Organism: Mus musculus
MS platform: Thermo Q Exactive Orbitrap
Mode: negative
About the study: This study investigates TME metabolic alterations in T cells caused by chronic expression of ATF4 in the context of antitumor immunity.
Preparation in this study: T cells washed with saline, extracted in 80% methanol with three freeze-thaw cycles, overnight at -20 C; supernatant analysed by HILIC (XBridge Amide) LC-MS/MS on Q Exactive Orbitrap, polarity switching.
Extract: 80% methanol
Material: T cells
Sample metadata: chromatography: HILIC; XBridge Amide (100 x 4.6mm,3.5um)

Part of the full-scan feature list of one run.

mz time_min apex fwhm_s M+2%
156.0303 6.77 5.1e4 58 -
263.0802 6.77 4.8e4 17 -
178.0276 6.77 4.7e4 22 -
162.0309 6.77 4.5e4 60 -
277.0959 6.77 4.4e4 17 -
279.0388 6.77 4.2e4 22 -
147.0122 6.77 4.1e4 31 -
184.0204 6.77 3.7e4 27 -
261.0645 6.77 3.7e4 17 -
291.2094 6.77 3.5e4 22 -
144.8786 6.77 3.3e4 38 -
218.0932 6.77 3.3e4 12 -
210.0717 6.77 3.1e4 12 -
290.7751 6.77 2.7e4 20 -
319.2411 6.77 2.5e4 20 -
112.9992 6.80 3.7e5 34 -
92.0346 6.80 3.4e5 262 -
128.0306 6.80 3.1e5 24 -
151.0400 6.80 2.7e5 60 -
192.0666 6.80 2.4e5 36 -
199.0724 6.80 1.7e5 29 -
241.1193 6.80 1.5e5 36 -
127.8826 6.80 1.3e5 14 -
186.0772 6.80 1.0e5 61 -
159.0774 6.80 7.3e4 136 -
128.0200 6.80 5.3e4 31 -
181.0506 6.80 5.0e4 27 -
112.0152 6.80 4.6e4 22 -
196.0382 6.80 3.4e4 14 -
128.0306 6.83 2.7e5 22 -
225.0879 6.83 2.3e5 37 -
128.0392 6.83 2.1e5 37 -
227.1036 6.83 2.1e5 29 -
128.1873 6.83 1.6e5 31 -
127.9963 6.83 1.2e5 31 -
130.9572 6.83 1.1e5 65 -
168.9140 6.83 5.4e4 17 -
171.0410 6.83 5.0e4 32 -
255.1350 6.83 4.9e4 55 -
185.0568 6.83 4.4e4 22 -
154.9337 6.83 4.2e4 43 -
229.1192 6.83 3.9e4 31 -
148.8637 6.83 3.2e4 38 -
776.4103 6.83 2.6e4 7 -
88.0043 6.86 3.7e5 26 -
227.1400 6.86 2.1e5 77 13
89.1135 6.86 1.6e5 10 -
201.1244 6.86 1.1e5 220 -
112.8958 6.86 9.8e4 48 -
176.0387 6.86 8.1e4 22 -
225.1243 6.86 6.8e4 46 -
96.9219 6.86 5.1e4 51 -
153.0305 6.86 5.1e4 89 -
128.0253 6.86 5.0e4 27 -
152.9366 6.86 4.8e4 34 -
181.0618 6.86 4.4e4 58 -
169.9917 6.86 3.9e4 53 -
96.0091 6.86 3.2e4 14 -
482.2547 6.86 3.1e4 7 -
157.1233 6.86 2.9e4 9 -
146.0539 6.86 2.8e4 36 -
228.1603 6.86 2.7e4 9 -
91.0555 6.86 2.6e4 9 -
224.0675 6.86 2.6e4 9 -
242.1395 6.86 2.3e4 12 -
261.1242 6.86 2.1e4 12 -
94.9251 6.89 2.8e5 53 -
128.8922 6.89 2.0e5 14 -
208.9345 6.89 1.7e5 10 -
200.0928 6.89 1.0e5 108 -
158.0458 6.89 9.4e4 58 -
145.0699 6.89 8.9e4 84 -
210.9313 6.89 7.4e4 9 -
182.8345 6.89 7.4e4 10 -
101.0355 6.89 6.8e4 10 -
166.8604 6.89 6.7e4 15 -
173.0932 6.89 5.8e4 83 -
213.0879 6.89 5.7e4 34 -
139.0149 6.89 5.1e4 121 -
129.0508 6.89 5.0e4 156 -
128.0450 6.89 4.8e4 29 -
60.0177 6.89 4.5e4 12 -
188.0927 6.89 4.5e4 41 -
231.1349 6.89 4.1e4 32 -
215.1036 6.89 3.7e4 48 -
217.1192 6.89 3.6e4 43 -
193.0710 6.89 3.6e4 14 -
202.1084 6.89 3.4e4 19 -
156.1030 6.89 3.3e4 12 -
257.1142 6.89 2.6e4 14 -
184.0728 6.89 2.4e4 10 -
170.0822 6.89 2.0e4 10 -
92.0345 6.92 4.4e5 10 -
116.9724 6.92 4.0e5 14 -
130.8891 6.92 2.3e5 50 33
129.0193 6.92 1.6e5 22 -
151.0261 6.92 1.6e5 9 -
134.9433 6.92 1.6e5 14 -
187.1087 6.92 1.4e5 223 -
220.9709 6.92 1.2e5 10 -
